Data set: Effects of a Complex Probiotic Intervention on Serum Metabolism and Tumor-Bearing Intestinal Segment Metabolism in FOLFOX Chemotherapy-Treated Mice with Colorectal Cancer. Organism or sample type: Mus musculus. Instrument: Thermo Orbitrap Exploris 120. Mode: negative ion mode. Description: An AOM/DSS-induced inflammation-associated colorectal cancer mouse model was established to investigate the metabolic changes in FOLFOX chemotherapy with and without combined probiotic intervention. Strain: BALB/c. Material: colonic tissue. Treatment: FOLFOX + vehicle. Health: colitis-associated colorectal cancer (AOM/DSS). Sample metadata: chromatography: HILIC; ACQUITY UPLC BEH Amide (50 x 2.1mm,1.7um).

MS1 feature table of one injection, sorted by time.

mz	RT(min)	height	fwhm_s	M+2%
186.964	4.69	1.1e6	26	-
338.987	4.69	3.5e5	10	-
630.816	4.69	1.8e5	20	-
314.904	4.70	1.6e6	34	-
334.878	4.70	9.3e5	21	-
646.789	4.70	1.6e5	20	-
534.803	4.71	2.2e5	16	-
312.941	4.71	1.4e5	21	-
236.902	4.72	1.1e6	24	-
330.879	4.72	5.5e5	28	-
548.814	4.72	3.2e5	20	-
296.894	4.72	1.3e5	31	-
216.928	4.73	1.4e6	45	-
434.864	4.73	4.2e5	32	-
314.880	4.73	4.2e5	11	-
454.837	4.73	2.3e5	24	-
394.845	4.73	1.6e5	6	-
336.886	4.74	5.0e5	41	-
232.902	4.74	4.4e5	46	-
532.841	4.74	3.3e5	21	-
450.838	4.74	3.1e5	37	-
291.082	4.74	2.2e5	11	-
456.846	4.74	1.5e5	31	-
174.937	4.74	1.4e5	10	-
625.184	4.76	3.5e5	3	-
274.871	4.76	2.6e5	9	-
156.936	4.76	2.0e5	30	-
586.993	4.79	3.0e5	11	-
369.058	4.79	2.6e5	10	-
684.969	4.79	1.4e5	9	-
608.975	4.79	1.4e5	14	-
111.008	4.80	1.2e6	49	-
467.034	4.80	6.9e5	9	-
271.080	4.80	5.5e5	12	-
565.010	4.80	2.9e5	8	-
228.920	4.81	1.1e6	11	-
343.993	4.81	8.1e5	8	-
293.062	4.81	5.9e5	14	-
391.039	4.81	4.7e5	15	-
489.017	4.81	4.1e5	11	-
255.106	4.81	3.9e5	18	-
543.168	4.81	2.2e5	7	-
131.082	4.81	2.1e5	13	-
309.036	4.81	2.1e5	16	-
413.021	4.81	1.9e5	17	-
504.990	4.81	1.9e5	11	-
445.191	4.81	1.6e5	6	-
510.999	4.81	1.6e5	17	-
407.013	4.81	1.4e5	12	-
602.966	4.81	1.3e5	10	-
193.023	4.85	5.0e5	50	-
191.030	4.85	2.6e5	48	-
282.974	4.86	7.2e5	30	-
281.978	4.86	1.8e5	29	-
145.098	4.87	9.8e5	12	-
159.965	4.87	4.0e5	45	-
265.056	4.87	2.9e5	12	-
281.014	4.87	2.3e5	27	-
323.145	4.88	3.2e5	7	-
421.121	4.88	2.7e5	6	-
356.860	4.95	2.3e5	33	-
274.989	4.96	2.4e5	24	-
116.982	4.98	2.4e5	34	-
270.938	4.99	9.7e5	32	-
544.283	4.99	1.5e5	3	-
118.998	5.00	4.5e5	32	-
294.992	5.03	1.4e6	29	-
352.860	5.03	3.4e5	48	-
385.004	5.03	1.7e5	18	-
90.027	5.07	1.5e5	64	-
396.854	5.09	1.6e5	21	-
116.928	5.13	5.9e5	26	-
274.871	5.13	3.1e5	14	-
310.854	5.13	3.0e5	19	-
309.855	5.13	2.9e5	18	-
276.894	5.13	2.7e5	29	-
269.942	5.13	2.6e5	33	-
306.856	5.13	2.6e5	18	-
311.855	5.13	2.1e5	16	-
314.858	5.13	1.8e5	18	-
472.820	5.13	1.5e5	30	-
372.969	5.14	1.7e6	17	6
287.952	5.14	1.4e6	22	-
289.948	5.14	6.2e5	22	-
313.003	5.14	4.6e5	36	-
312.854	5.14	4.4e5	18	-
371.973	5.14	4.2e5	17	-
348.915	5.14	4.0e5	21	-
298.930	5.14	3.6e5	39	-
293.996	5.14	3.4e5	29	-
450.947	5.14	3.1e5	15	12
330.995	5.14	2.9e5	34	-
308.854	5.14	1.6e5	19	-
284.918	5.14	1.3e5	18	-
280.908	5.14	1.3e5	36	-
374.843	5.14	1.3e5	21	-
366.926	5.15	1.4e6	17	-
195.905	5.15	9.5e5	21	-
273.882	5.15	4.7e5	15	-
290.945	5.15	3.5e5	23	-
